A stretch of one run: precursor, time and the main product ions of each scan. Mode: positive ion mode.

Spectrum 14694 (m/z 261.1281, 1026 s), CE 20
| m/z | rel. int. |
|---|---|
| 57.8946 | 15 |
| 67.0545 | 59 |
| 95.0842 | 100 |
| 130.0306 | 93 |
| 209.1782 | 15 |
| 261.1308 | 80 |

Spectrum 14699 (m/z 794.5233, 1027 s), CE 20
| m/z | rel. int. |
|---|---|
| 86.0958 | 11 |
| 146.9802 | 63 |
| 184.0721 | 100 |
| 611.4589 | 29 |
| 612.4635 | 17 |
| 613.4716 | 12 |
| 621.4781 | 11 |
| 622.4886 | 9 |
| 755.5332 | 9 |
| 780.5487 | 35 |
| 781.5429 | 9 |
| 782.5596 | 12 |
| 783.5635 | 14 |
| 794.5208 | 37 |

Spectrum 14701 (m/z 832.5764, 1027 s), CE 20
| m/z | rel. int. |
|---|---|
| 146.9803 | 78 |
| 184.0712 | 54 |
| 184.0939 | 20 |
| 625.5115 | 43 |
| 648.5006 | 33 |
| 649.5052 | 28 |
| 650.5148 | 21 |
| 651.5337 | 38 |
| 651.5886 | 18 |
| 652.5340 | 19 |
| 652.5953 | 100 |
| 776.5144 | 19 |
| 830.5603 | 54 |
| 832.5704 | 87 |

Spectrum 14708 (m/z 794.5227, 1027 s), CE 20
| m/z | rel. int. |
|---|---|
| 135.1142 | 11 |
| 146.9810 | 68 |
| 184.0721 | 100 |
| 598.4868 | 12 |
| 611.4594 | 61 |
| 612.4657 | 15 |
| 621.4758 | 19 |
| 758.5631 | 13 |
| 780.5457 | 50 |
| 781.5491 | 33 |
| 782.5623 | 16 |
| 792.5411 | 12 |
| 792.5848 | 11 |
| 794.5264 | 48 |

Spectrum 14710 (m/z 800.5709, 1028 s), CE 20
| m/z | rel. int. |
|---|---|
| 124.9980 | 7 |
| 146.9811 | 11 |
| 184.0714 | 100 |
| 780.5473 | 6 |
| 782.5594 | 5 |
| 798.5387 | 5 |
| 798.5570 | 4 |
| 800.5724 | 5 |

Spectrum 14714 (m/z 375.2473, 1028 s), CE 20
| m/z | rel. int. |
|---|---|
| 59.9102 | 1 |
| 107.0596 | 5 |
| 169.0948 | 5 |
| 249.7660 | 1 |
| 276.8578 | 1 |
| 296.1238 | 5 |
| 325.2233 | 1 |
| 375.2472 | 100 |

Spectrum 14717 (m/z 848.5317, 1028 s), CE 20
| m/z | rel. int. |
|---|---|
| 45.0333 | 15 |
| 184.0719 | 100 |
| 575.4990 | 20 |
| 597.4783 | 28 |
| 621.4764 | 16 |
| 627.5311 | 16 |
| 663.4883 | 15 |
| 780.5514 | 39 |
| 781.5477 | 20 |
| 782.5623 | 20 |
| 809.6587 | 15 |
| 846.5521 | 25 |
| 846.6280 | 100 |
| 848.5312 | 28 |

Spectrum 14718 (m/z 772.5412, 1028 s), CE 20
| m/z | rel. int. |
|---|---|
| 124.9994 | 6 |
| 184.0721 | 100 |
| 185.0748 | 10 |
| 756.5428 | 8 |
| 757.5496 | 4 |
| 758.5635 | 5 |
| 772.5400 | 27 |

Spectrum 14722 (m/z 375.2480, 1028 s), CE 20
| m/z | rel. int. |
|---|---|
| 59.0486 | 10 |
| 90.9774 | 8 |
| 184.0738 | 2 |
| 249.1062 | 6 |
| 296.1253 | 11 |
| 300.2517 | 2 |
| 375.2480 | 100 |

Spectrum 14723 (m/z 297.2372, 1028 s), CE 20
| m/z | rel. int. |
|---|---|
| 45.0332 | 77 |
| 134.0048 | 21 |
| 239.0831 | 51 |
| 245.2284 | 100 |
| 267.9500 | 21 |
| 270.2809 | 21 |
| 273.8481 | 21 |

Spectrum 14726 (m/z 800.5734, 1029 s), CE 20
| m/z | rel. int. |
|---|---|
| 124.9994 | 6 |
| 146.9803 | 5 |
| 184.0719 | 100 |
| 621.4793 | 5 |
| 780.5452 | 9 |
| 781.5444 | 4 |
| 782.5628 | 5 |
| 784.5760 | 5 |
| 798.5491 | 7 |
| 800.5650 | 5 |

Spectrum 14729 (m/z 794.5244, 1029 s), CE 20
| m/z | rel. int. |
|---|---|
| 146.9805 | 45 |
| 184.0716 | 100 |
| 597.4804 | 12 |
| 611.4602 | 41 |
| 612.4619 | 22 |
| 613.4789 | 9 |
| 621.4838 | 11 |
| 622.4904 | 10 |
| 754.5261 | 15 |
| 780.5432 | 58 |
| 781.5492 | 19 |
| 782.5621 | 28 |
| 783.5648 | 14 |
| 794.5264 | 37 |

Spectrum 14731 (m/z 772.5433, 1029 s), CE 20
| m/z | rel. int. |
|---|---|
| 184.0722 | 100 |
| 185.0755 | 7 |
| 756.5488 | 16 |
| 772.5419 | 15 |

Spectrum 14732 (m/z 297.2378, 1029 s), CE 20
| m/z | rel. int. |
|---|---|
| 57.0698 | 100 |
| 87.1143 | 23 |
| 157.0635 | 62 |
| 218.8345 | 23 |
| 272.9333 | 23 |
| 297.2413 | 77 |

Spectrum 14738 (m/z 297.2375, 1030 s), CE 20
| m/z | rel. int. |
|---|---|
| 55.8994 | 20 |
| 99.0449 | 20 |
| 126.1471 | 20 |
| 166.0997 | 20 |
| 167.1008 | 53 |
| 207.0307 | 67 |
| 297.2345 | 100 |

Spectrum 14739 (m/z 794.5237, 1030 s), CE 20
| m/z | rel. int. |
|---|---|
| 146.9802 | 59 |
| 184.0712 | 100 |
| 185.0753 | 12 |
| 611.4580 | 61 |
| 612.4638 | 16 |
| 613.4746 | 14 |
| 621.4807 | 14 |
| 735.4487 | 16 |
| 780.5441 | 25 |
| 781.5484 | 15 |
| 782.5640 | 24 |
| 783.5623 | 13 |
| 792.5778 | 18 |
| 794.5272 | 27 |

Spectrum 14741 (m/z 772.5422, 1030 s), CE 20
| m/z | rel. int. |
|---|---|
| 184.0717 | 100 |
| 185.0755 | 10 |
| 194.9989 | 4 |
| 756.5438 | 9 |
| 757.5581 | 5 |
| 770.5043 | 6 |
| 772.5414 | 13 |

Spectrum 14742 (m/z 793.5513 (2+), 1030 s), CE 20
| m/z | rel. int. |
|---|---|
| 86.0948 | 18 |
| 146.9807 | 41 |
| 184.0713 | 100 |
| 597.4802 | 21 |
| 599.4948 | 20 |
| 611.4593 | 27 |
| 780.5416 | 26 |
| 781.5482 | 21 |
| 782.5615 | 25 |
| 783.5647 | 16 |
| 796.5238 | 17 |
| 804.5439 | 48 |
| 805.5488 | 30 |
| 806.5537 | 22 |

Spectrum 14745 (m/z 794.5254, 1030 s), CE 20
| m/z | rel. int. |
|---|---|
| 44.0494 | 12 |
| 146.9797 | 19 |
| 162.9577 | 10 |
| 184.0709 | 100 |
| 611.4573 | 34 |
| 612.4678 | 14 |
| 613.4738 | 10 |
| 621.4820 | 16 |
| 735.4528 | 12 |
| 780.5458 | 53 |
| 781.5428 | 15 |
| 782.5585 | 28 |
| 792.5826 | 12 |
| 794.5224 | 34 |

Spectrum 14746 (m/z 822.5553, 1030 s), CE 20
| m/z | rel. int. |
|---|---|
| 146.9801 | 16 |
| 184.0713 | 100 |
| 637.4769 | 28 |
| 638.4849 | 16 |
| 638.5789 | 14 |
| 639.4890 | 41 |
| 640.4981 | 19 |
| 754.5306 | 14 |
| 804.5450 | 11 |
| 805.5534 | 12 |
| 806.5604 | 15 |
| 808.5761 | 13 |
| 820.5392 | 27 |
| 822.5511 | 45 |

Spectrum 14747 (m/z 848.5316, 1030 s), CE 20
| m/z | rel. int. |
|---|---|
| 146.9803 | 59 |
| 184.0729 | 70 |
| 597.4830 | 35 |
| 598.4742 | 20 |
| 663.4944 | 20 |
| 665.5046 | 18 |
| 666.5174 | 23 |
| 755.3445 | 16 |
| 780.5515 | 22 |
| 781.5510 | 22 |
| 825.4394 | 17 |
| 846.5594 | 28 |
| 846.6308 | 100 |
| 848.5338 | 48 |

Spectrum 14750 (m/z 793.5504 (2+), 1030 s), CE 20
| m/z | rel. int. |
|---|---|
| 86.0954 | 20 |
| 146.9811 | 100 |
| 163.1472 | 21 |
| 184.0721 | 97 |
| 611.4601 | 95 |
| 780.5426 | 56 |
| 781.5455 | 18 |
| 782.5528 | 33 |
| 795.5303 | 38 |
| 796.5378 | 29 |
| 804.5456 | 39 |
| 805.5427 | 22 |
| 806.5524 | 20 |
| 808.5787 | 23 |

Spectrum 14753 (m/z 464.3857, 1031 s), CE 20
| m/z | rel. int. |
|---|---|
| 67.0538 | 6 |
| 110.0372 | 3 |
| 127.0352 | 6 |
| 178.1190 | 5 |
| 294.3125 | 13 |
| 299.0594 | 5 |
| 341.9147 | 3 |
| 354.9669 | 5 |
| 358.1837 | 6 |
| 360.2487 | 6 |
| 377.1900 | 4 |
| 379.1993 | 4 |
| 426.7969 | 6 |
| 464.3869 | 100 |

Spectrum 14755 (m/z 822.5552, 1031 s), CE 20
| m/z | rel. int. |
|---|---|
| 146.9811 | 26 |
| 184.0713 | 100 |
| 185.0760 | 11 |
| 637.4751 | 44 |
| 638.4811 | 18 |
| 639.4882 | 43 |
| 639.5847 | 11 |
| 640.4969 | 9 |
| 761.4651 | 13 |
| 762.4580 | 8 |
| 763.4785 | 9 |
| 808.5867 | 9 |
| 820.5400 | 29 |
| 822.5511 | 40 |

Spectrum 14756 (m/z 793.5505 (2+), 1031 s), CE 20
| m/z | rel. int. |
|---|---|
| 146.9802 | 97 |
| 184.0722 | 100 |
| 575.4993 | 26 |
| 611.4594 | 82 |
| 612.4620 | 33 |
| 621.4778 | 55 |
| 780.5443 | 59 |
| 781.5518 | 44 |
| 782.5596 | 35 |
| 795.5274 | 42 |
| 796.5273 | 33 |
| 804.5453 | 83 |
| 805.5428 | 43 |
| 806.5545 | 37 |

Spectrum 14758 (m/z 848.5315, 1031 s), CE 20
| m/z | rel. int. |
|---|---|
| 86.0955 | 20 |
| 146.9811 | 43 |
| 184.0723 | 75 |
| 577.5110 | 15 |
| 597.4782 | 24 |
| 599.4933 | 15 |
| 663.4911 | 30 |
| 665.5022 | 16 |
| 666.5129 | 17 |
| 780.5436 | 17 |
| 781.5518 | 16 |
| 846.5591 | 21 |
| 846.6296 | 100 |
| 848.5305 | 27 |

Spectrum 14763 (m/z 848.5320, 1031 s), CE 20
| m/z | rel. int. |
|---|---|
| 55.0624 | 13 |
| 146.9814 | 44 |
| 184.0728 | 100 |
| 597.4788 | 27 |
| 663.4838 | 19 |
| 664.4980 | 21 |
| 665.5042 | 18 |
| 780.5380 | 32 |
| 781.5495 | 22 |
| 804.5346 | 14 |
| 846.5494 | 22 |
| 846.5695 | 14 |
| 846.6312 | 61 |
| 848.5331 | 22 |

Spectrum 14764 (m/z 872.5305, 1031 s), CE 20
| m/z | rel. int. |
|---|---|
| 146.9822 | 74 |
| 165.1277 | 56 |
| 183.1379 | 38 |
| 184.0700 | 69 |
| 185.0771 | 43 |
| 597.4848 | 36 |
| 621.4768 | 100 |
| 622.4757 | 60 |
| 623.4982 | 46 |
| 758.5597 | 36 |
| 804.5419 | 67 |
| 805.5522 | 60 |
| 806.5596 | 61 |
| 872.5353 | 79 |

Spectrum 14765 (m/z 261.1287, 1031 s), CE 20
| m/z | rel. int. |
|---|---|
| 42.0113 | 5 |
| 158.0742 | 21 |
| 195.8142 | 5 |
| 228.1148 | 5 |
| 231.0963 | 16 |
| 261.1288 | 100 |

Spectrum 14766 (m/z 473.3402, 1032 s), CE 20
| m/z | rel. int. |
|---|---|
| 45.0333 | 23 |
| 57.0689 | 14 |
| 287.0652 | 7 |
| 293.2099 | 12 |
| 311.2166 | 3 |
| 340.3846 | 3 |
| 363.2196 | 17 |
| 393.0930 | 14 |
| 427.2857 | 17 |
| 436.3827 | 7 |
| 449.7879 | 3 |
| 473.3403 | 100 |

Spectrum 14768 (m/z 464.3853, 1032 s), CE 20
| m/z | rel. int. |
|---|---|
| 42.0327 | 7 |
| 44.0589 | 10 |
| 55.0542 | 17 |
| 56.0484 | 8 |
| 104.1069 | 7 |
| 156.0732 | 4 |
| 282.0550 | 11 |
| 294.3121 | 7 |
| 296.3294 | 6 |
| 359.1604 | 4 |
| 387.0798 | 5 |
| 404.1521 | 6 |
| 447.1056 | 12 |
| 464.3864 | 100 |

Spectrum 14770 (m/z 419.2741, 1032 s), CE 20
| m/z | rel. int. |
|---|---|
| 40.9622 | 6 |
| 41.0388 | 9 |
| 52.9990 | 13 |
| 66.9538 | 2 |
| 110.9731 | 6 |
| 150.0232 | 3 |
| 164.9612 | 7 |
| 250.0990 | 2 |
| 265.0532 | 2 |
| 361.1706 | 2 |
| 419.2726 | 100 |

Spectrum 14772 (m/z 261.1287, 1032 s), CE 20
| m/z | rel. int. |
|---|---|
| 81.9360 | 10 |
| 105.0684 | 39 |
| 105.8626 | 10 |
| 200.2021 | 43 |
| 246.9720 | 10 |
| 261.1297 | 100 |

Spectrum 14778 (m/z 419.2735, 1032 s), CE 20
| m/z | rel. int. |
|---|---|
| 57.0712 | 5 |
| 88.1000 | 2 |
| 142.0004 | 5 |
| 155.0104 | 9 |
| 162.9106 | 2 |
| 187.1472 | 7 |
| 194.0586 | 2 |
| 247.2418 | 7 |
| 255.7279 | 2 |
| 264.2346 | 6 |
| 267.2656 | 5 |
| 312.6879 | 2 |
| 415.1731 | 6 |
| 419.2743 | 100 |

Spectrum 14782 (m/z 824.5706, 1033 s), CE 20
| m/z | rel. int. |
|---|---|
| 146.9813 | 15 |
| 184.0722 | 100 |
| 369.3472 | 8 |
| 639.4918 | 17 |
| 640.4928 | 8 |
| 641.5029 | 9 |
| 754.5292 | 9 |
| 755.5375 | 5 |
| 764.4865 | 6 |
| 806.5757 | 6 |
| 807.5630 | 9 |
| 808.6224 | 7 |
| 822.5195 | 6 |
| 822.5511 | 28 |

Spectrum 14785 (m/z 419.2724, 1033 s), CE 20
| m/z | rel. int. |
|---|---|
| 45.0325 | 9 |
| 149.1299 | 10 |
| 164.8462 | 2 |
| 184.0711 | 6 |
| 199.0051 | 2 |
| 233.8140 | 2 |
| 265.2522 | 6 |
| 283.2543 | 9 |
| 292.1229 | 5 |
| 329.7742 | 2 |
| 341.7488 | 2 |
| 351.9467 | 2 |
| 408.8191 | 2 |
| 419.2734 | 100 |

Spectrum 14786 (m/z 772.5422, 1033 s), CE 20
| m/z | rel. int. |
|---|---|
| 124.9981 | 5 |
| 184.0719 | 100 |
| 185.0759 | 4 |
| 758.5594 | 5 |
| 770.5027 | 4 |
| 772.5385 | 9 |

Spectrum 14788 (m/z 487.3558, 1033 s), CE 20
| m/z | rel. int. |
|---|---|
| 55.0532 | 11 |
| 64.9854 | 20 |
| 107.0837 | 16 |
| 132.0865 | 13 |
| 160.0507 | 14 |
| 216.9208 | 9 |
| 276.2023 | 10 |
| 279.0169 | 14 |
| 311.1255 | 10 |
| 322.2682 | 16 |
| 424.3800 | 9 |
| 425.2999 | 10 |
| 441.3280 | 4 |
| 487.3563 | 100 |

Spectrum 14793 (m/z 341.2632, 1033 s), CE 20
| m/z | rel. int. |
|---|---|
| 41.0370 | 4 |
| 43.0175 | 4 |
| 43.0527 | 3 |
| 55.0533 | 3 |
| 81.0575 | 7 |
| 83.0814 | 3 |
| 91.0543 | 4 |
| 140.9594 | 1 |
| 184.0709 | 4 |
| 199.8870 | 3 |
| 262.2525 | 5 |
| 263.2351 | 7 |
| 264.2632 | 1 |
| 341.2650 | 100 |

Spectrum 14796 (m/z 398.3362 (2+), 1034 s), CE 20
| m/z | rel. int. |
|---|---|
| 43.0535 | 16 |
| 47.0372 | 21 |
| 57.0700 | 49 |
| 61.0409 | 21 |
| 71.0849 | 24 |
| 89.0582 | 16 |
| 95.0853 | 13 |
| 119.0473 | 16 |
| 124.9990 | 21 |
| 154.0766 | 19 |
| 184.0713 | 100 |
| 263.2573 | 19 |
| 264.2728 | 14 |
| 400.3060 | 42 |

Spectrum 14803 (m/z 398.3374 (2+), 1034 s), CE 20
| m/z | rel. int. |
|---|---|
| 41.0411 | 33 |
| 45.0334 | 36 |
| 55.0532 | 56 |
| 56.0485 | 30 |
| 57.0688 | 51 |
| 61.0395 | 29 |
| 86.0946 | 29 |
| 107.0842 | 29 |
| 124.9986 | 85 |
| 150.0951 | 48 |
| 184.0735 | 85 |
| 262.2512 | 52 |
| 264.2663 | 100 |
| 400.3103 | 35 |

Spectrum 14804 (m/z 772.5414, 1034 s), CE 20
| m/z | rel. int. |
|---|---|
| 184.0719 | 100 |
| 185.0793 | 8 |
| 756.5472 | 4 |
| 770.5665 | 5 |
| 772.5414 | 13 |

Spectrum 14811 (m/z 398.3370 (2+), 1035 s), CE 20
| m/z | rel. int. |
|---|---|
| 41.0381 | 25 |
| 43.0177 | 23 |
| 43.0541 | 59 |
| 45.0324 | 24 |
| 55.0532 | 23 |
| 57.0705 | 50 |
| 60.0432 | 28 |
| 71.0996 | 28 |
| 124.9985 | 21 |
| 126.0006 | 24 |
| 166.0931 | 25 |
| 184.0705 | 100 |
| 264.2687 | 67 |
| 400.3058 | 40 |

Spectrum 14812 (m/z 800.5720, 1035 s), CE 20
| m/z | rel. int. |
|---|---|
| 109.1004 | 5 |
| 124.9971 | 5 |
| 146.9809 | 13 |
| 184.0721 | 100 |
| 185.0761 | 7 |
| 621.4762 | 8 |
| 780.5458 | 11 |
| 782.5610 | 17 |
| 783.5620 | 5 |
| 784.5761 | 6 |
| 798.5560 | 9 |

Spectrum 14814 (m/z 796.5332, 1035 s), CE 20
| m/z | rel. int. |
|---|---|
| 86.0962 | 7 |
| 146.9804 | 22 |
| 184.0719 | 100 |
| 185.0760 | 8 |
| 611.4595 | 10 |
| 612.4648 | 7 |
| 614.4784 | 6 |
| 626.5778 | 6 |
| 758.5633 | 5 |
| 780.5435 | 14 |
| 782.5681 | 5 |
| 783.5659 | 7 |
| 794.5270 | 11 |
| 796.5371 | 13 |

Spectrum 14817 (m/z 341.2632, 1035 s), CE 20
| m/z | rel. int. |
|---|---|
| 40.9613 | 3 |
| 43.0549 | 3 |
| 43.9897 | 2 |
| 45.0329 | 7 |
| 67.0544 | 2 |
| 86.0948 | 3 |
| 106.9017 | 1 |
| 140.0242 | 1 |
| 158.1613 | 2 |
| 184.0740 | 5 |
| 262.2488 | 1 |
| 263.2578 | 2 |
| 279.1566 | 2 |
| 341.2634 | 100 |

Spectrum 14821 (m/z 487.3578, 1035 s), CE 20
| m/z | rel. int. |
|---|---|
| 79.0818 | 4 |
| 104.8848 | 4 |
| 216.9194 | 8 |
| 260.7997 | 4 |
| 320.9799 | 4 |
| 399.7462 | 4 |
| 487.3552 | 100 |

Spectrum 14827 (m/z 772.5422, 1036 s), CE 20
| m/z | rel. int. |
|---|---|
| 86.0956 | 5 |
| 124.9989 | 6 |
| 184.0721 | 100 |
| 185.0765 | 6 |
| 772.5446 | 8 |

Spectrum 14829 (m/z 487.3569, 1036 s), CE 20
| m/z | rel. int. |
|---|---|
| 45.0335 | 15 |
| 100.1382 | 2 |
| 133.8629 | 2 |
| 142.9428 | 11 |
| 143.0007 | 2 |
| 273.9012 | 3 |
| 292.2325 | 4 |
| 325.1701 | 11 |
| 328.0892 | 13 |
| 384.1917 | 13 |
| 389.8467 | 2 |
| 424.3933 | 22 |
| 445.4086 | 6 |
| 487.3561 | 100 |

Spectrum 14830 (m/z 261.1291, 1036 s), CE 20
| m/z | rel. int. |
|---|---|
| 246.9078 | 5 |
| 261.1284 | 100 |

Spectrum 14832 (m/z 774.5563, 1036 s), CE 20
| m/z | rel. int. |
|---|---|
| 124.9982 | 7 |
| 146.9827 | 9 |
| 184.0716 | 100 |
| 185.0755 | 9 |
| 186.0761 | 5 |
| 515.9000 | 4 |
| 757.5478 | 4 |
| 772.5430 | 28 |

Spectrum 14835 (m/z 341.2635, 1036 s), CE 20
| m/z | rel. int. |
|---|---|
| 43.0536 | 5 |
| 45.0320 | 9 |
| 57.0807 | 1 |
| 77.8899 | 1 |
| 98.0744 | 1 |
| 115.9807 | 1 |
| 129.0679 | 8 |
| 155.0833 | 4 |
| 211.0759 | 5 |
| 217.8266 | 2 |
| 236.9263 | 4 |
| 245.2288 | 7 |
| 262.2516 | 7 |
| 341.2630 | 100 |

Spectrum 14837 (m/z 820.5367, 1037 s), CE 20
| m/z | rel. int. |
|---|---|
| 146.9802 | 33 |
| 184.0721 | 100 |
| 185.0746 | 8 |
| 205.6115 | 8 |
| 568.4974 | 9 |
| 637.4764 | 22 |
| 638.4775 | 10 |
| 639.4934 | 21 |
| 652.5923 | 17 |
| 761.4747 | 13 |
| 804.5438 | 14 |
| 809.5768 | 8 |
| 818.5862 | 10 |
| 820.5381 | 30 |

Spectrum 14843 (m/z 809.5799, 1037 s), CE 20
| m/z | rel. int. |
|---|---|
| 86.0954 | 5 |
| 124.9996 | 4 |
| 146.9806 | 14 |
| 184.0717 | 100 |
| 625.5131 | 5 |
| 626.5763 | 6 |
| 807.5607 | 6 |
| 809.5801 | 14 |

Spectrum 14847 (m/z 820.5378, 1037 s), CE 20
| m/z | rel. int. |
|---|---|
| 146.9804 | 54 |
| 184.0713 | 100 |
| 549.4829 | 32 |
| 637.4755 | 87 |
| 638.4758 | 43 |
| 639.4867 | 63 |
| 652.5935 | 27 |
| 745.4719 | 29 |
| 780.5355 | 28 |
| 804.5490 | 63 |
| 806.5550 | 24 |
| 818.5309 | 29 |
| 818.5857 | 48 |
| 820.5389 | 88 |

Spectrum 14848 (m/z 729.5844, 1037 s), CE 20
| m/z | rel. int. |
|---|---|
| 184.0720 | 100 |
| 185.0764 | 5 |
| 729.5836 | 11 |

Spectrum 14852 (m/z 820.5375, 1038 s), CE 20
| m/z | rel. int. |
|---|---|
| 125.0008 | 11 |
| 146.9814 | 46 |
| 184.0713 | 100 |
| 637.4771 | 38 |
| 638.4815 | 15 |
| 639.4884 | 40 |
| 640.4979 | 12 |
| 652.5968 | 14 |
| 754.5223 | 11 |
| 780.5471 | 11 |
| 804.5472 | 15 |
| 805.5441 | 11 |
| 818.5891 | 29 |
| 820.5358 | 55 |

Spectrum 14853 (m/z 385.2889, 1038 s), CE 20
| m/z | rel. int. |
|---|---|
| 41.0391 | 10 |
| 57.0701 | 13 |
| 110.9450 | 2 |
| 124.9987 | 13 |
| 184.0732 | 6 |
| 191.2488 | 2 |
| 193.5510 | 2 |
| 198.1238 | 5 |
| 206.9654 | 2 |
| 263.2596 | 11 |
| 264.2658 | 7 |
| 265.2715 | 8 |
| 265.5467 | 6 |
| 385.2890 | 100 |

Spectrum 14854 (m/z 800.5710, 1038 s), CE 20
| m/z | rel. int. |
|---|---|
| 146.9804 | 8 |
| 184.0721 | 100 |
| 621.4779 | 6 |
| 780.5464 | 9 |
| 782.5613 | 8 |
| 798.5423 | 5 |
| 798.5623 | 4 |

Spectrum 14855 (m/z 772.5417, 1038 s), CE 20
| m/z | rel. int. |
|---|---|
| 124.9994 | 8 |
| 146.9812 | 7 |
| 184.0719 | 100 |
| 185.0742 | 10 |
| 597.4824 | 5 |
| 759.5673 | 5 |
| 760.5771 | 5 |
| 770.5953 | 7 |
| 772.5397 | 16 |

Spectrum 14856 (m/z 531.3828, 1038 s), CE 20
| m/z | rel. int. |
|---|---|
| 69.0729 | 19 |
| 73.9218 | 2 |
| 136.1824 | 2 |
| 193.1248 | 16 |
| 349.1783 | 19 |
| 463.2099 | 9 |
| 508.8918 | 2 |
| 531.3824 | 100 |

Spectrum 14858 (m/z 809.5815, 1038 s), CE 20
| m/z | rel. int. |
|---|---|
| 146.9810 | 22 |
| 184.0718 | 100 |
| 626.5817 | 8 |
| 807.5673 | 8 |
| 809.5787 | 18 |

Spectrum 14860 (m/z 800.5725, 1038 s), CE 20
| m/z | rel. int. |
|---|---|
| 124.9984 | 6 |
| 146.9801 | 9 |
| 184.0718 | 100 |
| 185.0744 | 9 |
| 621.4767 | 8 |
| 780.5432 | 8 |
| 781.5484 | 6 |
| 782.5640 | 11 |
| 798.5386 | 4 |
| 800.5653 | 4 |

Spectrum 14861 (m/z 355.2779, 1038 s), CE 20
| m/z | rel. int. |
|---|---|
| 45.0332 | 20 |
| 56.0568 | 18 |
| 58.0656 | 23 |
| 67.8930 | 13 |
| 84.9104 | 4 |
| 140.9815 | 14 |
| 217.0478 | 4 |
| 238.8202 | 4 |
| 262.2525 | 42 |
| 264.2662 | 13 |
| 305.9371 | 27 |
| 343.3371 | 4 |
| 355.2779 | 100 |

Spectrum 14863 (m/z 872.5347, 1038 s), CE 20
| m/z | rel. int. |
|---|---|
| 146.9810 | 25 |
| 207.0311 | 19 |
| 369.3416 | 18 |
| 621.4808 | 46 |
| 622.4818 | 21 |
| 623.4993 | 23 |
| 652.6353 | 21 |
| 745.4738 | 41 |
| 780.5505 | 23 |
| 804.5435 | 100 |
| 805.5476 | 65 |
| 807.5480 | 18 |
| 809.5825 | 25 |
| 872.5258 | 53 |

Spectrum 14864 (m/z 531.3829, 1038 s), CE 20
| m/z | rel. int. |
|---|---|
| 58.0238 | 2 |
| 105.0681 | 10 |
| 133.0818 | 10 |
| 148.0975 | 2 |
| 200.9509 | 3 |
| 201.0054 | 7 |
| 201.1416 | 2 |
| 260.1255 | 8 |
| 310.1975 | 4 |
| 435.3660 | 7 |
| 455.3401 | 3 |
| 507.5668 | 3 |
| 507.8358 | 2 |
| 531.3813 | 100 |

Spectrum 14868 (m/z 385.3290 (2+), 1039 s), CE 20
| m/z | rel. int. |
|---|---|
| 45.0363 | 16 |
| 57.0687 | 15 |
| 60.0798 | 41 |
| 65.0372 | 25 |
| 86.1139 | 10 |
| 116.9965 | 20 |
| 183.0299 | 16 |
| 184.0734 | 100 |
| 236.2407 | 27 |
| 366.1817 | 17 |
| 366.4053 | 16 |
| 368.3895 | 14 |
| 387.2104 | 14 |
| 447.3305 | 11 |

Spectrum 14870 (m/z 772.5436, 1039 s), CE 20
| m/z | rel. int. |
|---|---|
| 86.0963 | 5 |
| 146.9801 | 8 |
| 184.0716 | 100 |
| 185.0755 | 7 |
| 772.5429 | 14 |

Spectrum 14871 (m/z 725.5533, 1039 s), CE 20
| m/z | rel. int. |
|---|---|
| 41.0390 | 23 |
| 146.9830 | 64 |
| 159.1148 | 22 |
| 184.0710 | 36 |
| 541.4768 | 23 |
| 542.4849 | 43 |
| 543.5002 | 22 |
| 544.3923 | 22 |
| 544.5031 | 47 |
| 545.5158 | 28 |
| 596.5913 | 28 |
| 668.4808 | 33 |
| 723.5341 | 31 |
| 725.5496 | 100 |

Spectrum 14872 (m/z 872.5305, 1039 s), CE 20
| m/z | rel. int. |
|---|---|
| 146.9812 | 61 |
| 184.0717 | 63 |
| 597.4755 | 45 |
| 600.5062 | 24 |
| 621.4775 | 70 |
| 622.4858 | 49 |
| 623.4948 | 25 |
| 745.4715 | 54 |
| 747.4847 | 25 |
| 804.5435 | 100 |
| 805.5516 | 34 |
| 807.5607 | 41 |
| 856.0173 | 26 |
| 872.5365 | 41 |

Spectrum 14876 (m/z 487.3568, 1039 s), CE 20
| m/z | rel. int. |
|---|---|
| 45.0331 | 9 |
| 46.0655 | 16 |
| 231.0794 | 5 |
| 342.2982 | 2 |
| 363.2520 | 6 |
| 377.4436 | 7 |
| 425.3941 | 8 |
| 431.2361 | 8 |
| 441.3545 | 12 |
| 442.3985 | 11 |
| 446.2808 | 10 |
| 487.3576 | 100 |

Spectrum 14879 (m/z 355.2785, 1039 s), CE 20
| m/z | rel. int. |
|---|---|
| 43.0555 | 34 |
| 80.8923 | 4 |
| 83.0865 | 12 |
| 133.0677 | 26 |
| 152.1023 | 20 |
| 180.2313 | 4 |
| 184.0713 | 22 |
| 240.2992 | 4 |
| 262.2480 | 14 |
| 309.9591 | 4 |
| 355.2789 | 100 |

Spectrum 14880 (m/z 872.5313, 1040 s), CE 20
| m/z | rel. int. |
|---|---|
| 146.9799 | 43 |
| 305.1547 | 21 |
| 600.5044 | 25 |
| 601.5408 | 20 |
| 621.4797 | 100 |
| 625.5104 | 19 |
| 689.5061 | 18 |
| 745.4623 | 19 |
| 758.5732 | 18 |
| 782.5584 | 21 |
| 804.5458 | 78 |
| 806.5633 | 34 |
| 835.6533 | 18 |
| 872.5240 | 42 |

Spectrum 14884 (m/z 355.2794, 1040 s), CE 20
| m/z | rel. int. |
|---|---|
| 43.0529 | 10 |
| 58.0644 | 11 |
| 124.9991 | 8 |
| 181.8385 | 2 |
| 184.0658 | 7 |
| 262.2487 | 9 |
| 274.2644 | 2 |
| 327.0569 | 2 |
| 332.2793 | 2 |
| 355.2802 | 100 |

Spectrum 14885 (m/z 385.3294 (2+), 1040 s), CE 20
| m/z | rel. int. |
|---|---|
| 41.0387 | 31 |
| 45.0334 | 50 |
| 57.0698 | 100 |
| 71.0717 | 34 |
| 124.9985 | 33 |
| 126.0590 | 27 |
| 184.0731 | 47 |
| 237.2636 | 27 |
| 264.2684 | 63 |
| 309.2926 | 39 |
| 323.2587 | 41 |
| 354.3746 | 29 |
| 387.2957 | 51 |
| 431.3082 | 45 |

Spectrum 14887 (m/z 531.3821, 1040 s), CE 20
| m/z | rel. int. |
|---|---|
| 45.0332 | 11 |
| 137.9082 | 4 |
| 200.2554 | 4 |
| 266.1705 | 16 |
| 269.0523 | 4 |
| 315.1859 | 20 |
| 316.7725 | 5 |
| 358.2462 | 16 |
| 404.7552 | 4 |
| 443.3842 | 4 |
| 531.3826 | 100 |

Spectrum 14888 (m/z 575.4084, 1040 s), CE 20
| m/z | rel. int. |
|---|---|
| 95.0916 | 6 |
| 121.0639 | 5 |
| 133.0860 | 7 |
| 164.9189 | 5 |
| 195.1813 | 1 |
| 217.1608 | 3 |
| 261.1266 | 3 |
| 277.8368 | 1 |
| 393.1998 | 5 |
| 436.2825 | 2 |
| 465.3886 | 3 |
| 484.3029 | 6 |
| 573.4221 | 4 |
| 575.4083 | 100 |

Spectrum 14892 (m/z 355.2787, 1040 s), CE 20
| m/z | rel. int. |
|---|---|
| 57.0687 | 19 |
| 81.9104 | 3 |
| 96.8547 | 3 |
| 101.9991 | 10 |
| 115.0530 | 19 |
| 126.9392 | 3 |
| 129.9029 | 3 |
| 133.8775 | 3 |
| 184.0697 | 7 |
| 186.0699 | 3 |
| 234.7378 | 3 |
| 303.9999 | 3 |
| 338.2100 | 17 |
| 355.2790 | 100 |

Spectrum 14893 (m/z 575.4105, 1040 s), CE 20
| m/z | rel. int. |
|---|---|
| 46.9874 | 9 |
| 129.9854 | 8 |
| 165.0862 | 10 |
| 217.1562 | 6 |
| 221.1518 | 11 |
| 295.1480 | 7 |
| 317.2432 | 8 |
| 348.1944 | 5 |
| 350.2975 | 3 |
| 434.8810 | 10 |
| 454.2863 | 5 |
| 464.3859 | 2 |
| 529.3644 | 5 |
| 575.4080 | 100 |

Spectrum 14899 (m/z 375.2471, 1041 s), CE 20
| m/z | rel. int. |
|---|---|
| 45.0325 | 6 |
| 103.9085 | 1 |
| 196.1002 | 1 |
| 259.0211 | 3 |
| 288.7192 | 1 |
| 303.9670 | 1 |
| 337.9473 | 1 |
| 375.2464 | 100 |

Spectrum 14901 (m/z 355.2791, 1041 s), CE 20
| m/z | rel. int. |
|---|---|
| 42.0357 | 11 |
| 43.0538 | 32 |
| 76.0285 | 4 |
| 98.9820 | 16 |
| 129.0681 | 13 |
| 160.9107 | 4 |
| 184.0728 | 11 |
| 195.9197 | 7 |
| 196.1445 | 10 |
| 236.2355 | 20 |
| 246.7794 | 4 |
| 263.2556 | 13 |
| 337.9762 | 4 |
| 355.2798 | 100 |

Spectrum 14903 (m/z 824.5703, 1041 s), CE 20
| m/z | rel. int. |
|---|---|
| 86.0939 | 15 |
| 109.1004 | 14 |
| 121.0995 | 17 |
| 146.9803 | 26 |
| 184.0715 | 100 |
| 639.4904 | 48 |
| 640.4922 | 14 |
| 641.5084 | 14 |
| 754.5255 | 15 |
| 780.5407 | 15 |
| 804.5409 | 16 |
| 806.5608 | 18 |
| 822.5541 | 27 |
| 824.5722 | 26 |

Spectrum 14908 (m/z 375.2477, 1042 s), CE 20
| m/z | rel. int. |
|---|---|
| 57.0705 | 23 |
| 207.9841 | 9 |
| 232.9588 | 7 |
| 236.1848 | 2 |
| 249.1057 | 8 |
| 296.1292 | 9 |
| 375.2477 | 100 |

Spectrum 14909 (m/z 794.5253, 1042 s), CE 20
| m/z | rel. int. |
|---|---|
| 86.0954 | 15 |
| 146.9798 | 70 |
| 184.0719 | 100 |
| 599.4918 | 9 |
| 611.4606 | 32 |
| 613.4732 | 7 |
| 621.4845 | 7 |
| 735.4525 | 9 |
| 754.5308 | 7 |
| 780.5491 | 24 |
| 781.5521 | 16 |
| 782.5579 | 21 |
| 783.5710 | 8 |
| 794.5256 | 31 |

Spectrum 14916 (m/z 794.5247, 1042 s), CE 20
| m/z | rel. int. |
|---|---|
| 146.9806 | 68 |
| 184.0725 | 100 |
| 185.0753 | 23 |
| 597.4805 | 27 |
| 611.4604 | 45 |
| 612.4581 | 26 |
| 613.4741 | 19 |
| 621.4758 | 22 |
| 780.5456 | 55 |
| 781.5469 | 30 |
| 782.5620 | 77 |
| 784.5726 | 19 |
| 792.5433 | 22 |
| 794.5229 | 70 |

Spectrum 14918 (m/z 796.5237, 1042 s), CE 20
| m/z | rel. int. |
|---|---|
| 125.0004 | 7 |
| 146.9803 | 32 |
| 184.0718 | 100 |
| 611.4590 | 26 |
| 612.4651 | 11 |
| 613.4662 | 12 |
| 626.5781 | 8 |
| 758.5555 | 9 |
| 780.5454 | 16 |
| 781.5471 | 11 |
| 782.5616 | 8 |
| 794.5206 | 15 |
| 796.5168 | 13 |
| 796.5284 | 12 |

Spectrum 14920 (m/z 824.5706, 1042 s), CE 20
| m/z | rel. int. |
|---|---|
| 146.9800 | 45 |
| 184.0730 | 100 |
| 626.5941 | 13 |
| 639.4920 | 35 |
| 640.5929 | 14 |
| 641.5056 | 20 |
| 641.6015 | 13 |
| 642.5089 | 20 |
| 808.5698 | 18 |
| 809.6436 | 19 |
| 822.5177 | 14 |
| 822.5559 | 34 |
| 822.6404 | 17 |
| 824.5669 | 59 |

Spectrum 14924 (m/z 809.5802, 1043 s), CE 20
| m/z | rel. int. |
|---|---|
| 124.9985 | 9 |
| 146.9806 | 22 |
| 184.0720 | 100 |
| 185.0751 | 4 |
| 625.5123 | 4 |
| 626.5790 | 8 |
| 807.5646 | 7 |
| 809.5784 | 23 |

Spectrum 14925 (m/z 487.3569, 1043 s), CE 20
| m/z | rel. int. |
|---|---|
| 41.0380 | 7 |
| 71.0887 | 9 |
| 155.9457 | 8 |
| 158.9648 | 8 |
| 162.9463 | 3 |
| 190.0810 | 6 |
| 225.0204 | 1 |
| 285.2710 | 6 |
| 290.2545 | 6 |
| 423.3929 | 5 |
| 425.3940 | 7 |
| 430.3748 | 9 |
| 445.2667 | 6 |
| 487.3566 | 100 |

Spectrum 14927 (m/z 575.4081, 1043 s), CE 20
| m/z | rel. int. |
|---|---|
| 71.9887 | 2 |
| 131.0519 | 2 |
| 201.8421 | 2 |
| 223.8784 | 2 |
| 283.3286 | 2 |
| 291.2378 | 6 |
| 295.3123 | 7 |
| 303.2140 | 2 |
| 316.3282 | 2 |
| 340.8487 | 2 |
| 460.0795 | 2 |
| 541.4794 | 3 |
| 559.9191 | 2 |
| 575.4088 | 100 |

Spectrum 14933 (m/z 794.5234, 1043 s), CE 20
| m/z | rel. int. |
|---|---|
| 146.9801 | 76 |
| 184.0725 | 100 |
| 185.0758 | 12 |
| 577.5106 | 15 |
| 599.4957 | 12 |
| 611.4626 | 53 |
| 612.4631 | 18 |
| 621.4780 | 20 |
| 721.4732 | 15 |
| 780.5438 | 45 |
| 781.5497 | 25 |
| 782.5607 | 39 |
| 792.5843 | 14 |
| 794.5247 | 32 |

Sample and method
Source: Homo sapiens
Acquired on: Bruker TIMS tof MS
Material: urine
Extract: FASP residue (concentrate)
This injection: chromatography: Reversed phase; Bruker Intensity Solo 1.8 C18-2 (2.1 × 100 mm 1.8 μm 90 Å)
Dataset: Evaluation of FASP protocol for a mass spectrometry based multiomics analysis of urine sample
